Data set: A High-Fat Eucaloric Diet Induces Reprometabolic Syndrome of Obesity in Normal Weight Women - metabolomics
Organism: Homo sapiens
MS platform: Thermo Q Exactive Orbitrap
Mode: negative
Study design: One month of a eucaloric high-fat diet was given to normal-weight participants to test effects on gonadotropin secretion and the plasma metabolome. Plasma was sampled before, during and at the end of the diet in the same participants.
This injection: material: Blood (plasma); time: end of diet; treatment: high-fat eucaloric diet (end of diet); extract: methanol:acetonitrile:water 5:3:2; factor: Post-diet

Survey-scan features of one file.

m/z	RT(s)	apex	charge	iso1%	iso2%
160.917	78	1.5e4	-	-	-
125.928	78	1.2e4	-	-	-
157.025	78	1.2e4	-	-	-
179.882	78	1.2e4	-	-	-
124.002	78	1.2e4	-	-	-
135.019	78	2.2e4	-	-	-
140.034	78	1.6e4	-	-	-
154.025	78	1.6e4	-	-	-
237.007	79	2.6e4	-	-	-
188.006	79	1.5e4	-	-	-
273.884	79	1.9e4	-	-	-
272.884	80	9.2e4	-	-	-
256.847	80	3.8e4	-	-	-
104.017	80	1.5e4	-	-	-
461.965	80	1.1e4	-	-	-
156.920	80	1.3e5	-	-	-
72.992	80	1.1e5	-	-	-
194.939	80	8.5e4	-	-	-
178.962	80	4.6e4	-	-	-
254.961	80	3.5e4	-	-	-
200.910	80	2.1e4	-	-	-
254.907	80	1.4e4	-	-	-
157.920	80	1.4e4	-	-	-
83.032	80	1.3e4	-	-	-
242.942	80	1.3e4	-	-	-
226.999	80	1.2e4	-	-	-
115.002	80	1.2e4	-	-	-
100.984	80	1.8e5	-	-	-
240.945	80	1.6e5	-	-	-
144.922	80	1.1e5	-	-	-
156.954	80	1.0e5	-	-	-
188.939	80	8.5e4	-	-	-
138.909	80	8.2e4	-	-	-
178.902	80	7.4e4	-	-	-
150.961	80	6.3e4	-	-	-
152.938	80	6.2e4	-	-	-
180.925	80	4.7e4	-	-	-
74.960	80	4.5e4	-	-	-
118.941	80	4.4e4	-	-	-
200.944	80	4.1e4	-	-	-
244.875	80	3.6e4	-	-	-
166.957	80	3.2e4	-	-	-
142.948	80	3.0e4	-	-	-
300.912	80	3.0e4	-	-	-
116.961	80	2.9e4	-	-	-
122.966	80	2.8e4	-	-	-
198.965	80	2.7e4	-	-	-
174.920	80	2.4e4	-	-	-
222.927	80	2.4e4	-	-	-
234.932	80	2.0e4	-	-	-
110.969	80	1.9e4	-	-	-
124.982	80	1.8e4	-	-	-
116.979	80	1.8e4	-	-	-
368.901	80	1.7e4	-	-	-
118.950	80	1.7e4	-	-	-
220.913	80	1.7e4	-	-	-
116.971	80	1.7e4	-	-	-
196.869	80	1.6e4	-	-	-
182.923	80	1.6e4	-	-	-
145.923	80	1.5e4	-	-	-
113.071	80	1.5e4	-	-	-
254.995	80	1.4e4	-	-	-
241.945	80	1.3e4	-	-	-
234.898	80	1.3e4	-	-	-
189.010	80	1.3e4	-	-	-
83.026	80	1.3e4	-	-	-
117.931	80	1.3e4	-	-	-
136.969	80	1.2e4	-	-	-
85.998	80	1.2e4	-	-	-
216.888	80	1.2e4	-	-	-
92.032	80	1.2e4	-	-	-
155.070	80	1.2e4	-	-	-
350.861	80	1.1e4	-	-	-
162.959	81	1.8e5	-	-	-
184.949	81	1.8e5	-	-	-
206.898	81	1.7e5	-	-	-
256.927	81	1.2e5	-	-	-
176.983	81	1.0e5	-	-	-
232.965	81	9.0e4	-	-	-
228.932	81	8.9e4	-	-	-
204.970	81	6.1e4	-	-	-
163.967	81	5.3e4	-	-	-
168.972	81	5.2e4	-	-	-
208.921	81	5.0e4	-	-	-
262.928	81	4.3e4	-	-	-
164.956	81	3.7e4	-	-	-
308.933	81	3.7e4	-	-	-
144.974	81	3.4e4	-	-	-
182.988	81	3.0e4	-	-	-
294.904	81	2.8e4	-	-	-
246.898	81	2.2e4	-	-	-
244.971	81	2.0e4	-	-	-
178.957	81	1.9e4	-	-	-
248.914	81	1.9e4	-	-	-
270.943	81	1.7e4	-	-	-
164.947	81	1.6e4	-	-	-
322.894	81	1.6e4	-	-	-
210.918	81	1.5e4	-	-	-
272.922	81	1.4e4	-	-	-
400.871	81	1.2e4	-	-	-
204.903	81	1.1e4	-	-	-
322.949	81	1.0e4	-	-	-
190.954	81	3.3e5	-	-	-
296.920	81	4.5e4	-	-	-
246.891	81	4.2e4	-	-	-
330.915	81	2.9e4	-	-	-
224.942	81	2.5e4	-	-	-
230.947	81	2.3e4	-	-	-
207.898	81	1.6e4	-	-	-
258.943	82	2.1e5	-	-	-
230.955	82	1.0e5	-	-	-
252.938	82	3.5e4	-	-	-
272.959	82	3.4e4	-	-	-
364.907	82	1.7e4	-	-	-
338.930	82	1.4e4	-	-	-
432.895	82	1.3e4	-	-	-
102.955	82	1.8e5	-	-	-
324.915	82	8.5e4	-	-	-
186.929	82	3.1e4	-	-	-
276.909	82	2.9e4	-	-	-
398.903	82	2.1e4	-	-	-
314.878	82	1.9e4	-	-	-
233.924	82	1.1e4	-	-	-
340.946	83	3.2e4	-	-	-
326.930	83	1.8e5	-	-	-
300.953	83	8.0e4	-	-	-
392.902	83	6.5e4	-	-	-
528.877	83	5.4e4	-	-	-
278.924	83	3.2e4	-	-	-
408.933	83	3.0e4	-	-	-
344.896	83	2.5e4	-	-	-
320.925	83	1.7e4	-	-	-
444.908	83	1.2e4	-	-	-
394.918	83	1.4e5	-	-	-
462.906	83	1.1e5	-	-	-
274.886	83	7.5e4	-	-	-
342.873	83	7.0e4	-	-	-
460.890	83	4.4e4	-	-	-
229.019	83	4.0e4	-	-	-
129.975	83	3.4e4	-	-	-
476.921	83	3.0e4	-	-	-
466.891	83	2.6e4	-	-	-
574.883	83	2.5e4	-	-	-
140.979	83	2.4e4	-	-	-
568.869	83	2.3e4	-	-	-
398.930	83	2.0e4	-	-	-
534.878	83	1.8e4	-	-	-
610.880	83	1.8e4	-	-	-
500.882	83	1.7e4	-	-	-
414.900	83	1.3e4	-	-	-
262.954	84	1.2e4	-	-	-
158.006	84	1.1e4	-	-	-
184.915	84	1.3e5	-	-	-
128.979	84	9.3e4	-	-	-
238.932	84	5.8e4	-	-	-
104.952	84	5.6e4	-	-	-
410.861	84	4.5e4	-	-	-
157.011	84	3.0e4	-	-	-
252.904	84	2.4e4	-	-	-
565.871	84	2.3e4	-	-	-
135.030	84	2.3e4	-	-	-
287.941	84	2.2e4	-	-	-
636.858	84	1.4e4	-	-	-
424.929	85	3.5e5	1	7	-
302.969	85	3.0e5	-	-	-
530.893	85	1.2e5	1	23	-
492.917	85	9.6e4	-	-	-
171.002	85	8.2e4	-	-	-
142.995	85	6.9e4	-	-	-
596.865	85	6.8e4	-	-	-
664.853	85	5.9e4	-	-	-
306.919	85	5.4e4	-	-	-
298.943	85	4.2e4	-	-	-
577.876	85	4.0e4	-	-	-
170.943	85	3.6e4	-	-	-
126.995	85	3.4e4	-	-	-
320.891	85	3.1e4	-	-	-
544.909	85	2.9e4	-	-	-
240.929	85	2.6e4	-	-	-
478.848	85	2.6e4	-	-	-
814.844	85	2.5e4	-	-	-
374.907	85	2.4e4	-	-	-
234.924	85	2.4e4	-	-	-
704.844	85	2.2e4	-	-	-
199.069	85	2.2e4	-	-	-
180.964	85	2.1e4	-	-	-
151.062	85	2.0e4	-	-	-
536.906	85	1.9e4	-	-	-
254.917	85	1.9e4	-	-	-
194.057	85	1.9e4	-	-	-
246.945	85	1.9e4	-	-	-
602.865	85	1.9e4	-	-	-
346.912	85	1.9e4	-	-	-
254.927	85	1.7e4	-	-	-
308.917	85	1.6e4	-	-	-
330.943	85	1.5e4	-	-	-
331.959	85	1.5e4	-	-	-
156.975	85	1.4e4	-	-	-
73.015	85	1.4e4	-	-	-
558.888	85	3.8e5	1	10	-
